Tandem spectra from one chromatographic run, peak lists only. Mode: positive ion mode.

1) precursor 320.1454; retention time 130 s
50.937 : 46, 51.964 : 44, 70.987 : 46, 176.931 : 48, 193.134 : 291, 224.819 : 95, 251.125 : 144, 254.124 : 61, 263.014 : 48, 269.134 : 243, 279.119 : 76, 287.145 : 509, 297.129 : 999, 315.140 : 617

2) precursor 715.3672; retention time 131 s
84.960 : 246, 102.970 : 55, 174.863 : 43, 224.806 : 61, 224.827 : 69, 266.789 : 41, 267.103 : 43, 285.111 : 228, 295.097 : 94, 303.121 : 190, 313.107 : 999, 331.117 : 500, 336.126 : 41, 505.225 : 49

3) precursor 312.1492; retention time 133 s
52.952 : 54, 70.066 : 72, 87.046 : 64, 154.191 : 62, 160.055 : 288, 243.127 : 96, 271.122 : 132, 284.168 : 69, 289.134 : 999, 312.146 : 97

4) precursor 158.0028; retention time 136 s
72.081 : 44, 78.997 : 91, 97.008 : 352, 106.992 : 238, 113.060 : 43, 125.003 : 999, 148.018 : 41

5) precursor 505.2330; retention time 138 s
50.971 : 46, 84.960 : 760, 102.970 : 125, 171.115 : 47, 220.745 : 105, 220.772 : 171, 277.022 : 59, 285.113 : 370, 295.097 : 79, 303.123 : 290, 303.328 : 53, 313.107 : 999, 325.851 : 51, 331.117 : 447

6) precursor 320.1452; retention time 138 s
54.964 : 49, 57.961 : 47, 84.984 : 41, 105.958 : 50, 190.936 : 51, 193.134 : 248, 224.820 : 113, 269.133 : 250, 279.120 : 82, 285.121 : 48, 287.145 : 518, 297.129 : 999, 315.140 : 540, 320.146 : 84

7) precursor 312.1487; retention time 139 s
158.038 : 61, 160.055 : 170, 167.081 : 163, 193.132 : 31, 229.076 : 38, 243.127 : 60, 253.112 : 98, 268.080 : 52, 269.108 : 199, 271.122 : 118, 286.091 : 87, 287.118 : 75, 289.134 : 999, 312.149 : 124

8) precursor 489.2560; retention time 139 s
86.939 : 51, 165.023 : 60, 185.202 : 57, 193.133 : 239, 224.835 : 120, 232.103 : 65, 269.134 : 194, 279.118 : 74, 287.146 : 340, 297.129 : 999, 315.139 : 607, 320.146 : 69, 479.271 : 62, 487.027 : 67

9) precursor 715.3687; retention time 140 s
61.925 : 60, 84.960 : 304, 142.013 : 64, 285.110 : 104, 303.119 : 165, 313.107 : 999, 331.117 : 418, 336.122 : 58, 390.296 : 62, 523.485 : 64

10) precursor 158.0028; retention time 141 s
72.081 : 40, 78.998 : 84, 97.008 : 348, 106.992 : 225, 113.060 : 37, 125.003 : 999, 148.018 : 38

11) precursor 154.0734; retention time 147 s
70.066 : 953, 72.938 : 24, 91.054 : 21, 98.048 : 24, 98.060 : 23, 108.080 : 21, 112.027 : 92, 125.072 : 32, 126.079 : 80, 131.975 : 20, 136.075 : 23, 137.071 : 35, 152.063 : 29, 154.074 : 999

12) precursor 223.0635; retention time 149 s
91.057 : 640, 108.842 : 410, 223.065 : 999

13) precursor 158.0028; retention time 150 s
72.081 : 42, 78.998 : 75, 97.008 : 348, 106.992 : 211, 113.060 : 45, 125.003 : 999, 130.065 : 67, 148.018 : 38

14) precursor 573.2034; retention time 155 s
84.960 : 22, 224.833 : 25, 283.074 : 83, 301.045 : 24, 301.085 : 999, 319.096 : 555, 324.101 : 31, 329.080 : 367, 347.091 : 120

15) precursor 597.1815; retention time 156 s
217.920 : 81, 297.072 : 23, 325.065 : 23, 343.076 : 999, 353.060 : 134, 371.072 : 46, 569.187 : 104

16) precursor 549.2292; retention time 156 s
61.024 : 35, 61.027 : 22, 219.181 : 108, 277.114 : 22, 305.109 : 39, 323.119 : 87, 341.081 : 28, 457.217 : 50, 476.212 : 25, 485.212 : 100, 503.223 : 59, 513.205 : 83, 531.217 : 208, 549.228 : 999

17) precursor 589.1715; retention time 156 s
70.065 : 53, 218.061 : 42, 218.084 : 539, 299.048 : 60, 301.064 : 74, 317.058 : 999, 343.076 : 125, 345.021 : 62, 584.347 : 44

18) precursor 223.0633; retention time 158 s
70.913 : 445, 85.065 : 384, 93.054 : 533, 106.859 : 389, 147.043 : 383, 177.139 : 738, 205.170 : 752, 223.062 : 999

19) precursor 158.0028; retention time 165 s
72.081 : 47, 78.997 : 82, 97.008 : 390, 106.992 : 216, 113.060 : 36, 125.003 : 999, 148.018 : 29

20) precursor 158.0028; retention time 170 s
72.081 : 33, 78.998 : 100, 97.008 : 355, 106.992 : 217, 113.060 : 37, 125.003 : 999, 148.018 : 37

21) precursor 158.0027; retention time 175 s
72.081 : 44, 78.997 : 93, 97.008 : 393, 106.992 : 241, 113.060 : 39, 125.003 : 999, 148.019 : 37

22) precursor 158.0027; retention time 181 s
72.081 : 40, 78.997 : 83, 97.008 : 366, 106.992 : 225, 113.060 : 42, 125.002 : 999, 148.019 : 35

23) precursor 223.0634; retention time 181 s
77.077 : 328, 81.070 : 822, 123.080 : 665, 141.127 : 844, 187.150 : 385, 195.149 : 999

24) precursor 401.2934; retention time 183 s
54.972 : 64, 74.097 : 999, 183.162 : 106, 224.818 : 128, 224.840 : 78

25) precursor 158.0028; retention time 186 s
72.081 : 45, 78.998 : 89, 95.050 : 20, 97.008 : 374, 106.992 : 241, 113.060 : 41, 125.003 : 999, 148.018 : 41

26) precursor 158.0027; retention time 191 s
72.081 : 42, 78.997 : 94, 97.008 : 358, 106.992 : 214, 113.060 : 43, 125.003 : 999, 148.018 : 39

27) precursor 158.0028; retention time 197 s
72.081 : 36, 78.998 : 95, 97.008 : 386, 106.992 : 215, 113.060 : 39, 125.003 : 999, 148.018 : 38

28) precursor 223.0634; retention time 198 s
88.967 : 262, 91.058 : 376, 123.081 : 999, 178.903 : 291, 187.149 : 301, 205.106 : 356, 223.062 : 352

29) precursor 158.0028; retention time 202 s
72.081 : 41, 78.997 : 89, 97.008 : 378, 106.992 : 221, 113.060 : 35, 125.003 : 999, 148.018 : 45

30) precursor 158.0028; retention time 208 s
72.081 : 43, 78.997 : 96, 97.008 : 384, 106.992 : 233, 113.060 : 46, 125.003 : 999, 148.018 : 39

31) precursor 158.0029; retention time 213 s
72.081 : 37, 78.998 : 86, 97.008 : 356, 106.992 : 236, 113.060 : 41, 125.003 : 999, 148.019 : 40

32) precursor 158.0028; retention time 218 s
72.081 : 43, 78.998 : 85, 97.008 : 383, 106.992 : 212, 113.060 : 33, 125.003 : 999, 148.018 : 45

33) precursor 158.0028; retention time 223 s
72.081 : 40, 78.998 : 89, 97.008 : 355, 106.992 : 238, 113.060 : 40, 125.003 : 999, 148.019 : 39

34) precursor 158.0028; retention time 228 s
72.081 : 43, 78.998 : 83, 97.008 : 363, 106.992 : 211, 113.060 : 38, 125.003 : 999, 130.065 : 20, 148.019 : 40

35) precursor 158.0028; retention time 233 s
72.081 : 46, 78.997 : 99, 97.008 : 355, 106.992 : 215, 113.060 : 34, 125.002 : 999, 148.018 : 41

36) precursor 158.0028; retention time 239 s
72.081 : 40, 78.997 : 80, 97.008 : 362, 106.992 : 216, 113.060 : 37, 125.003 : 999, 148.019 : 44

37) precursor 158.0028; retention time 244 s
72.081 : 49, 78.998 : 80, 97.008 : 359, 106.992 : 236, 113.060 : 44, 125.003 : 999, 148.018 : 49

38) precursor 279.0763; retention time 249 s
80.949 : 32, 149.023 : 28, 156.011 : 21, 205.076 : 533, 219.057 : 34, 233.071 : 589, 251.051 : 35, 251.081 : 999, 257.115 : 22, 279.075 : 652

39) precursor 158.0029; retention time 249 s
72.081 : 53, 78.997 : 80, 97.008 : 340, 106.992 : 209, 113.060 : 43, 125.003 : 999, 148.018 : 47

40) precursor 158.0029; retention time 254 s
72.081 : 37, 78.997 : 91, 97.008 : 377, 106.992 : 225, 113.060 : 35, 125.002 : 999, 148.018 : 40

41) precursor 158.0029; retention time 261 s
57.071 : 59, 72.081 : 41, 78.997 : 98, 97.008 : 395, 102.092 : 152, 106.992 : 212, 113.060 : 43, 125.002 : 999, 148.018 : 40

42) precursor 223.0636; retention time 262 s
57.070 : 704, 91.057 : 999, 107.866 : 643, 123.080 : 688, 146.127 : 855, 148.010 : 683, 223.064 : 831

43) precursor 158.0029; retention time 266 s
72.081 : 52, 78.997 : 84, 97.008 : 391, 102.092 : 55, 106.992 : 235, 113.060 : 49, 125.002 : 999, 148.018 : 48

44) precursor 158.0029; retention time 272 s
72.081 : 40, 78.998 : 103, 97.008 : 360, 102.092 : 32, 106.992 : 230, 113.060 : 42, 120.024 : 20, 125.003 : 999, 148.019 : 46

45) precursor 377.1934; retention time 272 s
218.987 : 160, 219.013 : 290, 292.152 : 49, 329.128 : 50, 377.192 : 999

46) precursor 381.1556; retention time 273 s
53.039 : 29, 105.034 : 999, 109.896 : 29, 146.034 : 58, 163.061 : 44, 224.802 : 72, 224.823 : 37, 231.123 : 130, 247.134 : 33, 381.155 : 195

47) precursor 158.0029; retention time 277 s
72.081 : 58, 78.998 : 94, 97.008 : 371, 102.092 : 33, 106.992 : 223, 113.060 : 43, 125.003 : 999, 148.018 : 41

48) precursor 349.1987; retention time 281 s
219.129 : 124, 219.155 : 216, 303.347 : 54, 349.198 : 999

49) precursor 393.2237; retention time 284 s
101.014 : 37, 116.910 : 39, 128.915 : 40, 136.076 : 133, 224.810 : 102, 393.224 : 999

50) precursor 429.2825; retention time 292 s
91.058 : 133, 152.875 : 55, 214.991 : 46, 221.167 : 246, 387.232 : 158, 414.423 : 44, 429.282 : 999

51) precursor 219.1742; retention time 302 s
95.050 : 92, 120.080 : 69, 141.000 : 149, 203.142 : 264, 219.174 : 999

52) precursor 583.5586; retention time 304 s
53.064 : 41, 57.070 : 66, 71.086 : 58, 114.072 : 108, 210.053 : 36, 270.278 : 101, 295.278 : 79, 296.275 : 999, 303.330 : 66, 583.554 : 102

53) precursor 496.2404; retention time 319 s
57.034 : 80, 117.054 : 172, 124.937 : 787, 142.948 : 289, 167.979 : 999, 176.992 : 67, 185.990 : 343, 224.813 : 84, 224.836 : 150, 272.917 : 65, 310.028 : 66, 435.189 : 276, 453.195 : 198, 496.240 : 778

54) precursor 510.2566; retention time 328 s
95.081 : 61, 124.938 : 983, 142.948 : 248, 167.980 : 999, 185.990 : 439, 223.111 : 215, 237.098 : 51, 248.193 : 63, 449.202 : 419, 467.215 : 170, 510.256 : 977

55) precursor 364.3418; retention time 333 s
57.071 : 137, 62.982 : 90, 74.097 : 999, 99.003 : 34, 104.028 : 31, 113.074 : 38, 136.075 : 87, 170.132 : 34, 182.081 : 59, 357.302 : 42

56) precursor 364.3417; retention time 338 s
57.071 : 67, 70.007 : 32, 74.097 : 999, 107.130 : 38, 209.122 : 35, 303.341 : 59, 345.018 : 40

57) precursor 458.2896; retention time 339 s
57.071 : 104, 74.097 : 999, 133.065 : 113, 218.794 : 34

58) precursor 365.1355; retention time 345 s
74.097 : 401, 75.100 : 69, 184.005 : 53, 194.072 : 59, 257.806 : 54, 365.135 : 999

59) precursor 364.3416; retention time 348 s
57.070 : 161, 74.097 : 999, 89.060 : 49, 109.122 : 43, 219.960 : 333, 303.340 : 45

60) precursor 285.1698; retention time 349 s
149.019 : 54, 153.003 : 93, 155.019 : 203, 171.014 : 999, 194.030 : 23, 221.102 : 60, 237.097 : 167

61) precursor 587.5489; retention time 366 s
57.071 : 57, 66.992 : 40, 70.027 : 41, 74.097 : 485, 75.100 : 78, 77.059 : 51, 303.325 : 58, 494.160 : 46, 499.379 : 48, 587.549 : 999

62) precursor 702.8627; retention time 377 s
78.024 : 52, 89.060 : 59, 90.977 : 732, 121.100 : 46, 158.964 : 643, 166.192 : 49, 226.926 : 74, 226.951 : 999, 303.333 : 91, 362.928 : 75, 424.664 : 58

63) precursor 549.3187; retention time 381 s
57.070 : 132, 74.097 : 999, 75.100 : 106, 80.948 : 132, 82.945 : 92, 90.977 : 109, 216.922 : 91, 245.907 : 48, 302.163 : 45, 303.313 : 77, 303.350 : 77, 401.226 : 57, 549.316 : 919

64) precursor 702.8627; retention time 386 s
74.097 : 58, 89.060 : 44, 90.977 : 715, 158.964 : 666, 212.171 : 43, 218.017 : 140, 218.044 : 412, 226.951 : 999, 261.168 : 43, 303.329 : 63, 321.803 : 41, 362.925 : 83, 486.518 : 47, 620.246 : 46

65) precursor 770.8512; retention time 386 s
72.060 : 41, 90.977 : 583, 104.107 : 204, 158.964 : 546, 226.927 : 55, 226.951 : 999, 294.937 : 47, 303.322 : 57, 304.130 : 45, 362.926 : 106, 462.152 : 42

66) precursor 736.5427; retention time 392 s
57.071 : 175, 74.097 : 999, 79.025 : 29, 220.822 : 30, 408.924 : 29, 439.199 : 59, 495.263 : 88, 551.324 : 72

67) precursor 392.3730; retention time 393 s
57.071 : 117, 74.097 : 999, 80.948 : 103, 90.977 : 46, 121.068 : 51, 129.988 : 70, 303.318 : 101

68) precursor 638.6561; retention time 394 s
74.097 : 398, 217.837 : 718, 281.295 : 289, 282.246 : 88, 282.279 : 980, 299.306 : 358, 303.309 : 73, 303.344 : 70, 309.325 : 355, 310.310 : 999, 327.336 : 210, 536.132 : 49, 565.561 : 146

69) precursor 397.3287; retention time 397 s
80.046 : 61, 135.004 : 62, 220.964 : 56, 224.850 : 115, 224.874 : 103, 397.329 : 999

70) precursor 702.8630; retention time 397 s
68.886 : 33, 70.899 : 34, 72.888 : 32, 74.097 : 55, 89.060 : 39, 90.977 : 701, 129.969 : 39, 158.964 : 614, 226.951 : 999, 303.321 : 85, 362.929 : 56, 418.354 : 38

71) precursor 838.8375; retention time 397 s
73.010 : 58, 74.097 : 95, 90.977 : 459, 158.964 : 528, 226.951 : 999, 303.331 : 195, 362.924 : 155, 529.439 : 62, 678.655 : 68

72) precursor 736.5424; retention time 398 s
57.070 : 144, 74.097 : 999, 218.013 : 287, 218.039 : 35, 268.096 : 33, 289.691 : 29, 291.051 : 29, 303.318 : 36, 375.210 : 31, 383.140 : 33, 439.199 : 46, 495.260 : 102, 551.324 : 65, 607.388 : 37

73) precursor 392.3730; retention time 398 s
53.083 : 51, 57.071 : 101, 62.982 : 53, 74.097 : 999, 80.948 : 139, 279.227 : 57, 303.336 : 145

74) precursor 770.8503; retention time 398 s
90.977 : 534, 99.102 : 53, 99.864 : 49, 104.107 : 217, 149.856 : 54, 158.964 : 503, 224.859 : 114, 226.951 : 999, 289.688 : 52, 328.131 : 68, 362.924 : 102, 431.835 : 56

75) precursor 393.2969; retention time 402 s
74.097 : 125, 75.100 : 39, 80.948 : 56, 92.070 : 36, 122.057 : 51, 174.021 : 39, 212.257 : 38, 274.180 : 38, 281.171 : 90, 303.334 : 62, 393.297 : 999

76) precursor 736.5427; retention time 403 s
57.071 : 145, 74.097 : 999, 90.977 : 42, 114.145 : 24, 162.999 : 29, 303.335 : 61, 383.139 : 26, 439.203 : 68, 447.184 : 28, 495.264 : 109, 551.331 : 56, 607.389 : 39

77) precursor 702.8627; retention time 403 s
89.060 : 48, 90.977 : 679, 158.964 : 524, 225.017 : 35, 226.951 : 999, 226.976 : 64, 294.939 : 46, 303.348 : 40, 602.320 : 40

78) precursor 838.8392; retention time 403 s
82.866 : 53, 84.070 : 50, 90.977 : 467, 158.964 : 479, 224.848 : 108, 224.874 : 123, 226.951 : 999, 229.778 : 52, 362.925 : 126, 442.113 : 59

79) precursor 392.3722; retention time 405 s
57.070 : 83, 74.097 : 999, 80.948 : 78, 85.910 : 55, 90.977 : 84, 129.988 : 111, 132.984 : 57, 303.330 : 134, 370.222 : 54

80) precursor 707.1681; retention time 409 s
200.895 : 36, 303.329 : 47, 603.821 : 40, 648.216 : 39, 707.170 : 999

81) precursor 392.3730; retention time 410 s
57.070 : 106, 62.982 : 53, 74.097 : 999, 80.948 : 122, 106.990 : 48, 129.987 : 116, 169.193 : 62, 175.082 : 58, 303.323 : 136

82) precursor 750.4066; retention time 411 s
80.948 : 68, 90.977 : 47, 216.922 : 108, 226.952 : 71, 303.340 : 39, 331.145 : 30, 333.065 : 29, 471.148 : 54, 487.183 : 63, 653.316 : 46, 693.348 : 234, 709.379 : 999, 709.522 : 42, 750.401 : 60

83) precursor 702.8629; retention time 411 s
89.060 : 42, 90.977 : 680, 158.964 : 654, 200.200 : 33, 226.951 : 999, 362.924 : 50, 373.294 : 35, 409.940 : 34

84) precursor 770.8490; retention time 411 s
88.124 : 47, 90.977 : 586, 104.107 : 176, 105.111 : 48, 132.103 : 64, 158.964 : 527, 161.953 : 44, 162.059 : 44, 226.951 : 999, 362.926 : 83

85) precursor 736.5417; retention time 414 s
57.071 : 119, 74.097 : 999, 91.905 : 25, 135.003 : 25, 212.064 : 24, 303.323 : 40, 439.205 : 73, 495.262 : 104, 551.332 : 56, 711.712 : 27

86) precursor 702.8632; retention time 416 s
62.964 : 26, 76.024 : 29, 90.977 : 636, 144.161 : 30, 158.964 : 610, 162.807 : 28, 178.125 : 42, 178.145 : 27, 226.951 : 999, 303.312 : 51, 362.923 : 57

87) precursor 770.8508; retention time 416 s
56.927 : 43, 90.977 : 578, 104.107 : 205, 104.918 : 45, 158.964 : 546, 224.136 : 44, 226.951 : 999, 310.918 : 49, 362.927 : 128

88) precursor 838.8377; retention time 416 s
74.097 : 106, 90.977 : 442, 143.049 : 40, 158.964 : 519, 168.810 : 35, 224.871 : 113, 226.951 : 999, 313.162 : 44, 355.388 : 40, 362.925 : 144, 430.912 : 55, 650.687 : 43

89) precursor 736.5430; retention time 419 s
57.070 : 118, 74.097 : 999, 135.003 : 28, 218.018 : 273, 303.321 : 48, 327.080 : 22, 383.137 : 32, 385.848 : 21, 438.245 : 20, 439.201 : 53, 495.264 : 85, 551.323 : 58, 607.390 : 22, 692.061 : 22

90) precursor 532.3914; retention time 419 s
57.070 : 88, 74.097 : 999, 151.017 : 35, 303.328 : 59, 454.358 : 33, 532.385 : 115

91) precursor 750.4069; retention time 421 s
57.070 : 27, 80.948 : 48, 90.977 : 49, 158.964 : 36, 216.922 : 66, 219.117 : 129, 226.951 : 52, 471.149 : 42, 487.179 : 44, 637.286 : 29, 653.321 : 29, 693.347 : 190, 709.379 : 999, 750.399 : 47

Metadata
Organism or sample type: Escherichia coli
Acquired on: Q Exactive HF
Study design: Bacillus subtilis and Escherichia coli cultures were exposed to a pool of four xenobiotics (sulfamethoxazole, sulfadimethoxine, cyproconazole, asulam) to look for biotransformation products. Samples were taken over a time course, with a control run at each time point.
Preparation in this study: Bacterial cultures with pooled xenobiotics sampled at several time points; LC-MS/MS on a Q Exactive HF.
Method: Q Exactive HF
Time: time point 0
Study: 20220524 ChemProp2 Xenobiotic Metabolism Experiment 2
